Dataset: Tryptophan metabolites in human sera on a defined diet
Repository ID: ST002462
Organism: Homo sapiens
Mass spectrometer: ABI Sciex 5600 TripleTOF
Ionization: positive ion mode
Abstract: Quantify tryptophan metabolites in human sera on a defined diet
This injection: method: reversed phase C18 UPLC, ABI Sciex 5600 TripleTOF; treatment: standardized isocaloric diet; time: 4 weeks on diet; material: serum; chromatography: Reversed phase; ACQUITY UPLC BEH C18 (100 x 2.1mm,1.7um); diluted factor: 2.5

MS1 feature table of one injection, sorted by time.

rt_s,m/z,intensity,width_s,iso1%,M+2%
738,237.134,1.8e2,46,-,-
738,391.258,1.8e2,16,-,-
738,381.324,1.7e2,41,-,-
738,381.273,1.4e2,32,-,-
738,321.203,1.2e2,30,-,-
738,278.243,1.0e2,32,-,-
738,170.135,9.7e1,28,-,-
741,375.283,5.2e2,16,-,-
741,371.297,4.1e2,14,-,-
741,395.218,3.6e2,28,-,-
741,393.343,2.9e2,18,-,-
741,239.191,2.5e2,28,-,-
741,325.199,2.5e2,16,-,-
741,365.236,2.2e2,21,-,-
741,409.272,2.0e2,12,-,-
741,140.082,2.0e2,32,-,-
741,309.240,1.8e2,25,-,-
741,197.138,1.3e2,28,-,-
741,207.159,1.1e2,28,-,-
741,53.847,8.7e1,14,-,-
745,171.119,6.9e2,11,-,-
745,213.171,5.0e2,16,-,-
745,337.292,3.1e2,9,-,-
745,211.155,3.0e2,11,-,-
745,125.107,3.0e2,14,-,-
745,261.176,2.9e2,21,-,-
745,179.125,2.6e2,37,-,-
745,312.289,2.6e2,39,-,-
745,423.250,2.5e2,16,-,-
745,242.311,2.4e2,39,-,-
745,266.205,2.3e2,28,-,-
745,306.239,2.1e2,16,-,-
745,307.225,1.9e2,21,-,-
745,220.204,1.7e2,106,-,-
745,70.997,1.3e2,67,-,-
748,183.121,5.6e2,18,-,-
748,337.238,4.6e2,18,-,-
748,277.172,2.6e2,18,-,-
748,199.190,2.2e2,18,-,-
748,219.160,2.1e2,9,-,-
748,362.313,1.6e2,14,-,-
748,147.131,1.4e2,41,-,-
748,327.122,1.1e2,21,-,-
748,151.127,1.0e2,39,-,-
750,225.210,5.4e2,14,-,-
750,207.196,5.0e2,11,-,-
750,226.205,3.8e2,18,-,-
750,189.183,3.0e2,14,-,-
750,417.298,1.9e2,14,-,-
750,337.203,1.4e2,32,-,-
750,385.321,9.1e1,16,-,-
750,317.210,9.0e1,14,-,-
752,497.336,8.1e2,11,-,-
752,447.313,7.3e2,16,-,-
752,464.341,6.8e2,9,-,-
752,492.378,6.5e2,18,-,-
752,483.354,6.1e2,9,-,-
752,491.284,4.7e2,7,-,-
752,437.268,3.4e2,28,-,-
752,358.348,3.2e2,16,-,-
752,370.804,2.2e2,39,-,-
752,251.190,2.1e2,44,-,-
752,298.235,2.1e2,11,-,-
752,123.127,2.0e2,18,-,-
752,309.245,1.9e2,16,-,-
752,395.252,1.9e2,9,-,-
752,169.139,1.6e2,18,-,-
752,153.106,1.6e2,46,-,-
752,269.278,1.5e2,39,-,-
752,179.162,1.5e2,51,-,-
752,188.075,1.4e2,39,-,-
752,269.205,1.4e2,30,-,-
752,478.387,1.2e2,16,-,-
752,379.792,1.2e2,30,-,-
752,271.294,1.1e2,34,-,-
752,291.229,1.0e2,18,-,-
754,339.308,6.3e2,18,-,-
754,316.322,6.0e2,9,-,-
754,381.357,5.4e2,9,-,-
754,455.320,3.9e2,18,-,-
754,200.186,2.7e2,14,-,-
754,377.786,1.9e2,53,-,-
759,277.212,6.4e2,16,-,-
759,395.380,2.3e2,16,-,-
759,251.265,1.3e2,9,-,-
759,280.193,9.7e1,23,-,-
761,319.227,2.4e2,48,-,-
761,229.223,1.7e2,30,-,-
761,197.102,1.5e2,25,-,-
764,418.304,6.4e2,12,-,-
764,449.390,4.2e2,9,-,-
764,343.827,3.2e2,64,-,-
764,297.289,2.0e2,21,-,-
766,265.171,6.1e2,11,-,-
766,393.338,4.0e2,18,-,-
766,207.160,1.2e2,14,-,-
768,478.361,5.6e2,23,-,-
768,124.098,5.6e2,41,-,-
768,108.090,4.9e2,14,-,-
768,370.303,3.7e2,53,-,-
768,69.998,2.8e2,46,-,-
768,345.187,2.7e2,16,-,-
768,69.049,2.3e2,44,-,-
768,393.278,1.8e2,21,-,-
768,351.829,1.7e2,21,-,-
768,350.336,1.2e2,25,-,-
771,386.298,5.1e2,9,-,-
771,271.220,2.7e2,25,-,-
771,451.285,2.5e2,11,-,-
771,277.248,2.3e2,14,-,-
771,315.252,2.1e2,32,-,-
771,247.196,1.6e2,23,-,-
771,354.303,1.6e2,25,-,-
771,275.216,1.4e2,25,-,-
771,395.253,1.3e2,14,-,-
771,239.264,1.2e2,117,-,-
771,233.253,8.9e1,16,-,-
773,367.270,7.7e2,23,-,-
773,181.104,4.1e2,9,-,-
773,349.230,3.9e2,64,-,-
773,299.326,3.5e2,9,-,-
773,439.379,3.4e2,14,-,-
773,489.377,2.9e2,11,-,-
773,456.406,2.6e2,9,-,-
773,359.365,1.6e2,30,-,-
773,341.198,1.1e2,23,-,-
775,262.283,2.6e2,55,-,-
775,495.317,2.4e2,9,-,-
775,161.149,1.6e2,21,-,-
775,490.371,1.3e2,9,-,-
777,305.194,4.6e2,71,-,-
777,269.205,4.1e2,25,-,-
777,353.271,2.4e2,16,-,-
777,331.230,2.3e2,14,-,-
777,307.188,2.2e2,117,-,-
777,352.260,1.4e2,21,-,-
777,267.226,1.2e2,14,-,-
780,184.092,6.2e2,69,-,-
780,344.285,5.7e2,18,-,-
780,183.157,2.3e2,23,-,-
780,291.226,1.7e2,28,-,-
780,323.185,1.7e2,64,-,-
780,187.080,1.6e2,21,-,-
780,297.203,1.6e2,39,-,-
780,277.173,1.5e2,23,-,-
780,153.142,1.5e2,23,-,-
780,265.137,1.4e2,21,-,-
780,342.138,1.1e2,16,-,-
780,352.339,8.6e1,18,-,-
782,239.227,6.8e2,9,-,-
782,221.214,6.0e2,9,-,-
782,295.225,5.1e2,9,-,-
782,351.327,4.0e2,30,-,-
782,296.255,3.9e2,9,-,-
782,163.128,3.8e2,11,-,-
782,135.129,2.2e2,28,-,-
784,425.268,1.9e2,34,-,-
784,259.198,1.6e2,14,-,-
784,223.156,1.5e2,34,-,-
784,407.255,1.1e2,21,-,-
787,335.260,4.5e2,41,-,-
787,149.074,3.9e2,7,-,-
787,290.241,2.6e2,18,-,-
787,467.367,2.0e2,11,-,-
787,123.091,2.0e2,14,-,-
787,337.203,1.5e2,16,-,-
787,367.218,1.1e2,25,-,-
789,255.279,3.5e2,21,-,-
789,301.179,2.3e2,64,-,-
789,255.187,2.0e2,16,-,-
789,387.307,1.9e2,14,-,-
789,371.146,1.8e2,46,-,-
789,327.117,1.6e2,39,-,-
791,381.277,7.2e2,18,-,-
791,285.237,6.5e2,9,-,-
791,205.217,6.4e2,9,-,-
791,279.127,3.4e2,44,-,-
791,199.190,3.2e2,25,-,-
791,435.253,2.7e2,21,-,-
791,355.297,2.6e2,16,-,-
791,237.210,2.2e2,18,-,-
791,311.260,2.1e2,21,-,-
791,419.292,2.0e2,23,-,-
791,433.384,2.0e2,11,-,-
791,381.784,1.8e2,9,-,-
791,251.190,1.4e2,11,-,-
794,325.238,6.0e2,16,-,-
794,219.198,4.3e2,80,-,-
794,265.208,3.4e2,18,-,-
794,267.224,2.6e2,39,-,-
794,363.342,2.1e2,16,-,-
794,363.261,1.8e2,41,-,-
794,303.229,1.3e2,16,-,-
796,335.165,7.7e2,64,-,-
796,337.278,4.0e2,11,-,-
796,363.294,3.8e2,28,-,-
796,478.389,3.4e2,23,-,-
796,309.240,3.3e2,69,-,-
796,322.275,2.6e2,14,-,-
796,283.209,2.3e2,16,-,-
796,351.221,2.0e2,57,-,-
796,409.807,2.0e2,44,-,-
796,321.245,1.8e2,21,-,-
796,311.162,1.4e2,21,-,-
796,423.397,1.3e2,9,-,-
796,368.347,1.1e2,23,-,-
798,271.293,5.3e2,37,-,-
798,310.273,3.3e2,11,-,-
798,452.435,2.9e2,25,-,-
798,341.276,2.4e2,21,-,-
798,395.293,2.3e2,39,-,-
798,331.232,2.1e2,16,-,-
798,356.337,2.0e2,32,-,-
798,395.218,1.9e2,34,-,-
798,391.298,1.6e2,25,-,-
800,125.107,8.1e2,9,-,-
800,221.177,5.0e2,14,-,-
800,299.329,3.9e2,41,-,-
800,307.225,3.6e2,21,-,-
800,365.238,2.9e2,23,-,-
800,153.106,2.0e2,23,-,-
803,491.366,7.6e2,14,-,-
803,423.287,7.3e2,14,-,-
803,470.429,5.8e2,9,-,-
803,483.355,5.4e2,14,-,-
803,492.370,5.3e2,28,-,-
803,451.432,5.0e2,25,-,-
803,351.258,3.4e2,64,-,-
803,371.362,2.9e2,46,-,-
803,251.229,2.5e2,46,-,-
803,445.421,2.3e2,25,-,-
803,377.278,1.9e2,30,-,-
805,155.122,5.7e2,16,-,-
805,377.354,4.7e2,16,-,-
805,296.330,4.0e2,14,-,-
805,465.365,3.8e2,21,-,-
805,495.895,3.2e2,11,-,-
805,395.379,3.1e2,25,-,-
805,188.148,3.0e2,18,-,-
805,350.299,1.9e2,23,-,-
805,469.428,1.6e2,23,-,-
805,375.260,1.5e2,39,-,-
807,498.372,6.0e2,14,31,-
807,443.351,4.2e2,11,-,-
807,451.862,4.2e2,11,-,-
807,477.413,3.9e2,14,-,-
807,449.347,3.8e2,14,-,-
807,473.878,3.7e2,14,-,-
807,476.860,3.2e2,14,-,-
807,277.173,2.8e2,18,-,-
807,465.414,2.4e2,30,-,-
807,465.354,2.1e2,16,-,-
807,409.305,2.1e2,9,-,-
807,365.274,2.1e2,46,-,-
807,359.260,2.0e2,14,-,-
807,345.245,2.0e2,32,-,-
807,170.134,1.9e2,23,-,-
807,435.328,1.5e2,18,-,-
810,316.262,6.0e2,11,-,-
810,463.396,5.9e2,16,-,-
810,455.431,4.4e2,23,-,-
810,414.289,4.1e2,14,-,-
810,367.343,4.0e2,39,-,-
810,396.285,3.7e2,11,-,-
810,430.346,3.7e2,30,-,-
810,347.261,3.4e2,14,-,-
810,487.459,2.6e2,9,-,-
810,394.310,2.4e2,21,-,-
810,393.262,2.4e2,21,-,-
810,323.259,2.3e2,44,-,-
810,473.365,2.2e2,14,-,-
810,299.294,2.1e2,37,-,-
810,312.292,2.1e2,23,-,-
810,361.282,1.9e2,25,-,-
812,211.134,6.4e2,7,-,-
812,366.276,6.2e2,14,-,-
812,488.382,6.1e2,7,-,-
812,373.318,5.6e2,7,-,-
812,489.419,4.4e2,23,-,-
812,371.215,3.7e2,11,-,-
812,473.418,2.9e2,18,-,-
812,293.208,2.8e2,51,-,-
812,159.154,2.2e2,41,-,-
812,358.348,2.2e2,39,-,-
812,251.156,2.0e2,11,-,-
812,193.178,1.7e2,21,-,-
812,167.051,1.2e2,87,-,-
812,385.392,1.1e2,18,-,-
814,227.225,5.0e2,9,-,-
814,369.315,1.6e2,23,-,-
817,349.226,4.2e2,18,-,-
817,467.432,3.2e2,39,-,-
817,385.805,2.8e2,16,-,-
817,283.295,2.3e2,14,-,-
817,466.375,2.2e2,18,-,-
817,317.247,2.2e2,16,-,-
817,425.326,1.2e2,21,-,-
819,339.256,8.0e2,14,-,-
819,269.242,6.3e2,9,-,-
819,223.193,5.2e2,9,-,-
819,255.224,3.6e2,37,-,-
819,114.101,3.1e2,28,-,-
819,207.196,3.1e2,16,-,-
819,61.043,2.2e2,16,-,-
821,361.316,6.9e2,21,-,-
821,337.313,4.6e2,21,36,-
821,353.271,4.5e2,21,-,-
821,494.891,3.5e2,16,-,-
821,229.222,2.2e2,34,-,-
821,439.865,1.8e2,11,-,-
821,453.447,1.8e2,14,-,-
821,477.454,1.5e2,16,-,-
821,270.312,1.4e2,55,-,-
821,273.198,1.4e2,39,-,-
821,181.176,9.1e1,11,-,-
823,214.203,6.3e2,9,-,-
823,397.360,4.9e2,16,-,-
823,226.206,4.6e2,14,-,-
823,437.355,4.3e2,14,-,-
823,415.369,3.9e2,14,-,-
823,245.254,3.3e2,25,-,-
823,197.174,3.2e2,12,-,-
823,212.188,3.0e2,39,-,-
823,417.347,3.0e2,16,-,-
823,179.161,2.8e2,21,-,-
823,383.339,2.8e2,32,-,-
823,493.448,2.6e2,23,-,-
823,369.233,2.6e2,16,-,-
823,372.408,2.4e2,34,-,-
823,301.179,1.9e2,25,-,-
823,456.393,1.9e2,11,-,-
823,209.176,1.8e2,39,-,-
823,417.422,1.3e2,21,-,-
823,163.164,1.2e2,14,-,-
823,111.126,8.2e1,11,-,-
826,428.340,7.5e2,11,-,-
826,406.324,5.1e2,16,-,-
826,382.489,4.1e2,11,-,-
826,395.330,3.1e2,14,-,-
826,244.217,2.9e2,18,-,-
826,280.193,2.2e2,21,-,-
826,229.224,2.1e2,32,-,-
826,420.370,2.0e2,55,-,-
828,291.682,7.6e2,7,-,-
828,460.341,7.4e2,11,-,-
828,237.211,4.5e2,14,-,-
833,255.261,7.8e2,9,-,-
833,441.353,6.6e2,60,-,-
833,483.367,6.0e2,9,-,-
833,393.338,5.7e2,16,-,-
833,385.357,5.0e2,37,-,-
833,467.421,5.0e2,14,-,-
833,414.839,4.7e2,16,-,-
833,347.333,4.7e2,18,-,-
833,267.203,4.4e2,9,-,-
833,423.321,4.1e2,30,-,-
833,271.219,3.7e2,11,-,-
833,421.382,3.2e2,28,-,-
833,109.111,3.1e2,21,-,-
833,437.427,2.7e2,7,-,-
833,461.380,2.0e2,37,-,-
833,373.318,1.9e2,14,-,-
833,337.208,1.1e2,23,-,-
833,215.149,9.1e1,18,-,-
835,419.368,6.5e2,18,-,-
835,381.271,6.0e2,21,-,-
835,319.264,5.2e2,14,-,-
835,486.026,4.1e2,9,-,-
835,436.398,4.1e2,21,-,-
835,284.293,4.1e2,9,-,-
835,495.465,4.0e2,28,-,-
835,423.399,3.9e2,21,-,-
835,371.209,3.8e2,21,-,-
835,322.275,3.3e2,14,-,-
835,372.405,3.0e2,28,-,-
835,477.382,3.0e2,23,-,-
835,405.385,3.0e2,51,-,-
835,333.244,2.8e2,11,-,-
835,203.186,2.5e2,21,-,-
835,343.173,2.4e2,16,-,-
835,467.319,2.3e2,16,-,-
835,345.320,2.3e2,23,-,-
835,475.435,2.2e2,44,-,-
835,450.422,1.9e2,11,-,-
835,435.403,1.8e2,21,-,-
835,388.302,1.5e2,12,-,-
835,401.389,1.5e2,83,-,-
835,145.136,1.4e2,48,-,-
835,381.354,1.4e2,14,-,-
835,205.218,1.4e2,14,-,-
835,403.296,1.3e2,16,-,-
835,452.436,1.3e2,16,-,-
837,282.312,7.5e2,14,-,-
837,293.244,6.0e2,18,-,-
837,498.919,4.2e2,9,-,-
837,405.316,1.9e2,80,-,-
837,357.244,1.7e2,12,-,-
837,307.298,1.6e2,12,-,-
837,247.218,1.5e2,18,-,-
840,393.344,5.9e2,64,-,-
